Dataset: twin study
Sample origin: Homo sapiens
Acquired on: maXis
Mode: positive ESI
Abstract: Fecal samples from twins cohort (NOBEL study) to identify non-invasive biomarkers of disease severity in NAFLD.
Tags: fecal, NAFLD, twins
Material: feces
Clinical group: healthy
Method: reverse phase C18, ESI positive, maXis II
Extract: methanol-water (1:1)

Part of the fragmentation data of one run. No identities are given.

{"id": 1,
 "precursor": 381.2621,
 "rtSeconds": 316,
 "peaks": [[109.1023, 3], [164.0273, 3], [165.0949, 9], [173.1300, 3], [181.1106, 3], [250.0865, 3], [261.2597, 3], [268.2942, 3], [311.2591, 3], [336.1835, 11], [338.2046, 3], [339.0894, 4], [339.2281, 4], [343.0604, 3], [364.3665, 3], [379.2371, 4], [379.2892, 5], [381.2607, 100]]}

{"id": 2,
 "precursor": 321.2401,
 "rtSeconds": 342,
 "peaks": [[83.0930, 4], [85.0632, 4], [95.0874, 13], [97.0983, 7], [109.1014, 4], [116.9789, 6], [150.0996, 5], [161.1243, 4], [165.1666, 5], [168.0840, 4], [220.8872, 4], [251.2254, 4], [264.2550, 6], [275.1370, 4], [319.1302, 4], [319.1847, 4], [319.3199, 6], [321.2423, 100]]}

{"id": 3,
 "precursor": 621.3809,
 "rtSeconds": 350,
 "peaks": [[134.1050, 4], [145.1016, 5], [147.1154, 8], [159.1184, 4], [175.1517, 6], [185.0948, 5], [186.1383, 5], [199.1495, 5], [211.1479, 4], [212.1562, 5], [239.1810, 8], [245.1518, 4], [245.1713, 4], [247.1620, 4], [355.2139, 4], [355.2639, 100], [356.2630, 20], [373.2740, 20]]}

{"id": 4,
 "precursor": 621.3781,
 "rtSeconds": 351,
 "peaks": [[119.0839, 5], [128.0609, 8], [147.1157, 8], [171.1143, 5], [181.1263, 9], [185.0956, 8], [189.1281, 6], [199.1455, 7], [239.1787, 6], [254.2106, 7], [260.1846, 7], [263.1889, 5], [319.2419, 9], [355.2639, 100], [356.0832, 5], [356.2699, 31], [373.2700, 10], [374.2795, 12]]}

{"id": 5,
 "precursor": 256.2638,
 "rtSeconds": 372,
 "peaks": [[112.1133, 11], [114.0899, 9], [163.9247, 6], [251.8988, 5], [256.2648, 100]]}

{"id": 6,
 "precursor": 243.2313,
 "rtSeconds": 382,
 "peaks": [[129.0913, 6], [157.0732, 7], [159.9677, 6], [163.1491, 8], [173.1572, 9], [177.1578, 13], [183.0853, 11], [202.1111, 12], [202.1598, 6], [203.9930, 5], [205.1745, 6], [209.1303, 10], [209.1886, 11], [223.1504, 4], [236.1625, 9], [241.2433, 6], [243.2290, 100]]}

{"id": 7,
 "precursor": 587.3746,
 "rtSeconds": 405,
 "peaks": [[84.0523, 12], [93.0708, 20], [95.0798, 13], [99.0423, 11], [121.1025, 23], [135.1107, 15], [148.1243, 15], [185.0982, 69], [185.1271, 13], [196.1461, 15], [231.0993, 38], [297.2614, 16], [318.1393, 14], [357.2814, 100], [358.2831, 17], [384.2972, 12], [541.3661, 19], [585.4088, 15]]}

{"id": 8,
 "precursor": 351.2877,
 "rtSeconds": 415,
 "peaks": [[184.0752, 6], [193.0859, 3], [249.1450, 3], [262.1165, 2], [268.2563, 2], [295.2805, 3], [310.1168, 2], [324.3376, 3], [327.0081, 1], [331.3079, 6], [349.2698, 2], [351.2879, 100]]}

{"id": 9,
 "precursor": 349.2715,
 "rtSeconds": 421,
 "peaks": [[127.0440, 8], [329.2670, 7], [347.1764, 8], [347.3079, 11], [347.3334, 12], [349.2749, 100]]}

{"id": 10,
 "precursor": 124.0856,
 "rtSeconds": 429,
 "peaks": [[83.0612, 10], [124.0857, 100]]}

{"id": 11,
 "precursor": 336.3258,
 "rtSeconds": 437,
 "peaks": [[83.0846, 1], [93.0692, 2], [97.1005, 1], [143.0057, 1], [154.1181, 1], [199.1169, 1], [209.1157, 1], [216.1849, 2], [237.0931, 1], [245.2252, 1], [280.2674, 1], [294.2768, 1], [296.2125, 1], [331.2117, 1], [333.2591, 1], [333.2833, 1], [334.3074, 3], [336.3278, 100]]}

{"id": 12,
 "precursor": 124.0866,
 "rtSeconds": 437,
 "peaks": [[123.9649, 15], [124.0378, 15], [124.0869, 100]]}

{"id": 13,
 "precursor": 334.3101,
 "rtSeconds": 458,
 "peaks": [[84.0889, 2], [94.0627, 2], [95.0860, 1], [101.0772, 2], [107.0760, 1], [110.0991, 1], [124.1089, 2], [140.1873, 1], [149.0618, 2], [149.1260, 1], [174.9931, 1], [182.1552, 1], [292.0633, 1], [301.2817, 1], [316.2977, 2], [332.2777, 1], [332.7392, 1], [334.3125, 100]]}

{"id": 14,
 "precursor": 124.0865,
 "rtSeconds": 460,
 "peaks": [[123.0909, 3], [123.1158, 5], [124.0344, 13], [124.0869, 100]]}

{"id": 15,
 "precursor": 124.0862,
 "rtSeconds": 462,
 "peaks": [[83.0644, 8], [84.0536, 19], [124.0841, 100]]}

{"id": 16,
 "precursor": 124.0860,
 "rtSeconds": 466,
 "peaks": [[123.0918, 13], [123.9674, 6], [123.9909, 14], [124.0361, 7], [124.0870, 100]]}

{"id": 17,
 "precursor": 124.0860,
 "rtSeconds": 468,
 "peaks": [[81.0706, 8], [83.0544, 5], [84.0366, 10], [124.0858, 100]]}

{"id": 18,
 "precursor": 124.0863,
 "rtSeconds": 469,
 "peaks": [[83.0592, 7], [124.0857, 100]]}

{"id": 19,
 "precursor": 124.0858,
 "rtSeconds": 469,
 "peaks": [[83.0592, 22], [95.0856, 10], [107.0595, 14], [124.0870, 100]]}

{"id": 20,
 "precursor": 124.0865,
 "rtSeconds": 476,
 "peaks": [[83.0620, 14], [124.0860, 100]]}

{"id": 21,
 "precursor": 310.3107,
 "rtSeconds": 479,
 "peaks": [[81.0703, 4], [82.0638, 4], [100.0730, 3], [140.1004, 2], [163.1406, 2], [240.2705, 12], [252.2694, 2], [258.8559, 2], [292.3039, 7], [310.3120, 100]]}

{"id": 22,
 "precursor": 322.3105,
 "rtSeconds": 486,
 "peaks": [[95.0720, 5], [97.1049, 9], [148.0532, 7], [210.2248, 11], [211.0854, 5], [212.0379, 7], [253.2715, 8], [294.3166, 18], [304.2999, 13], [322.3117, 100]]}

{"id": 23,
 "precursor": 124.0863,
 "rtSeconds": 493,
 "peaks": [[83.0582, 9], [124.0859, 100]]}

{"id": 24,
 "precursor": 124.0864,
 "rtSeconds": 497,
 "peaks": [[83.0583, 4], [124.0867, 100]]}

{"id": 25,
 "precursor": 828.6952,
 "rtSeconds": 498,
 "peaks": [[151.1449, 4], [252.2654, 14], [253.2721, 6], [264.2696, 100], [265.2726, 16], [282.2783, 14], [292.3005, 6], [384.3927, 4], [618.6072, 4], [630.6191, 8], [631.6234, 17], [646.6074, 4], [648.6264, 25], [649.6358, 15], [810.6807, 19], [811.6826, 7], [811.7144, 7], [812.6961, 4]]}

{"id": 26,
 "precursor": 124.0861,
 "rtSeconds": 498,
 "peaks": [[123.0688, 4], [123.0933, 5], [123.9659, 5], [124.0420, 13], [124.0855, 100]]}

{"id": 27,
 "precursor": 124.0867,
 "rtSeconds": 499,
 "peaks": [[82.0670, 7], [124.0860, 100]]}

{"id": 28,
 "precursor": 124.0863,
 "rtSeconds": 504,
 "peaks": [[107.0582, 4], [124.0859, 100]]}

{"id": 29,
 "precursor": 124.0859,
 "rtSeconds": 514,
 "peaks": [[84.0421, 4], [84.0554, 5], [96.0793, 4], [124.0863, 100]]}

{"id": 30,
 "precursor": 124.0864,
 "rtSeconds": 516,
 "peaks": [[83.0630, 10], [124.0862, 100]]}

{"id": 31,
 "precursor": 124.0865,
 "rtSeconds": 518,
 "peaks": [[123.0736, 3], [123.1035, 10], [124.0377, 10], [124.0867, 100]]}

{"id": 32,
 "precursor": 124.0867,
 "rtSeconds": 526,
 "peaks": [[83.0616, 8], [124.0869, 100]]}

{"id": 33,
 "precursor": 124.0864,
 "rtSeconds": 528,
 "peaks": [[97.0751, 8], [124.0851, 100]]}

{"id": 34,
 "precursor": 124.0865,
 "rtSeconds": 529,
 "peaks": [[82.9338, 4], [84.0443, 4], [124.0849, 100]]}

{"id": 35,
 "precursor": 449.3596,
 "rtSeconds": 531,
 "peaks": [[187.0134, 4], [187.0407, 36], [289.2234, 4], [333.2755, 11], [334.2774, 3], [351.2584, 5], [441.9895, 2], [447.3373, 3], [447.3715, 3], [449.3612, 100]]}

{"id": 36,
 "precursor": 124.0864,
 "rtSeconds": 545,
 "peaks": [[83.0598, 8], [124.0857, 100]]}

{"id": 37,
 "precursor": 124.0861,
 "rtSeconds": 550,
 "peaks": [[83.0581, 4], [124.0859, 100]]}

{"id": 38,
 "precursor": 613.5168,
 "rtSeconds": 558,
 "peaks": [[123.0392, 1], [181.0904, 2], [202.0851, 2], [253.1068, 2], [297.1453, 1], [333.2774, 2], [334.2777, 2], [339.1513, 1], [359.0889, 1], [511.0255, 1], [526.5300, 1], [554.3973, 1], [568.4413, 1], [591.6884, 1], [595.6050, 1], [599.9286, 1], [610.3119, 1], [613.5175, 100]]}

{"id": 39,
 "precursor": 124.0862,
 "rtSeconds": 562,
 "peaks": [[123.0877, 5], [123.9636, 8], [124.0381, 13], [124.0867, 100]]}

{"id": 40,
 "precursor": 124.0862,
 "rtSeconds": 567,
 "peaks": [[83.0587, 2], [124.0847, 100]]}

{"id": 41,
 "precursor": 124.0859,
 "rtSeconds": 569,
 "peaks": [[83.0592, 6], [107.0694, 1], [124.0866, 100]]}

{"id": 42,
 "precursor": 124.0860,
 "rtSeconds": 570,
 "peaks": [[84.0294, 4], [84.0431, 5], [124.0858, 100]]}

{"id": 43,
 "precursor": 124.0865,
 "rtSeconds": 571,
 "peaks": [[83.0596, 3], [124.0870, 100]]}

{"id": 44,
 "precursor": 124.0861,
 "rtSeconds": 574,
 "peaks": [[83.0644, 11], [106.0632, 8], [124.0864, 100]]}

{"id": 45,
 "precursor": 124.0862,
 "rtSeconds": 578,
 "peaks": [[107.0586, 10], [124.0868, 100]]}

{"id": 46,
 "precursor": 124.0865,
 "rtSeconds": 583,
 "peaks": [[123.0960, 3], [123.9632, 13], [124.0369, 11], [124.0867, 100]]}

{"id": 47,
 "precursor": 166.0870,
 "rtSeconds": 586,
 "peaks": [[80.0548, 9], [83.0606, 15], [103.0565, 9], [118.0557, 9], [120.0794, 100], [121.0833, 16], [124.0871, 7], [125.0789, 5], [126.0999, 6], [131.0579, 13], [132.0681, 9]]}

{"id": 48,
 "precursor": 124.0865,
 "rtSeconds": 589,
 "peaks": [[83.0622, 13], [124.0861, 100]]}

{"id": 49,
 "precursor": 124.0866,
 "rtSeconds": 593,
 "peaks": [[83.0615, 7], [124.0857, 100]]}

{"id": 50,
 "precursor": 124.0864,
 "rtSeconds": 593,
 "peaks": [[83.0616, 6], [124.0849, 100]]}

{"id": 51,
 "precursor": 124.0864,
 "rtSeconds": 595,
 "peaks": [[83.0601, 11], [124.0857, 100]]}
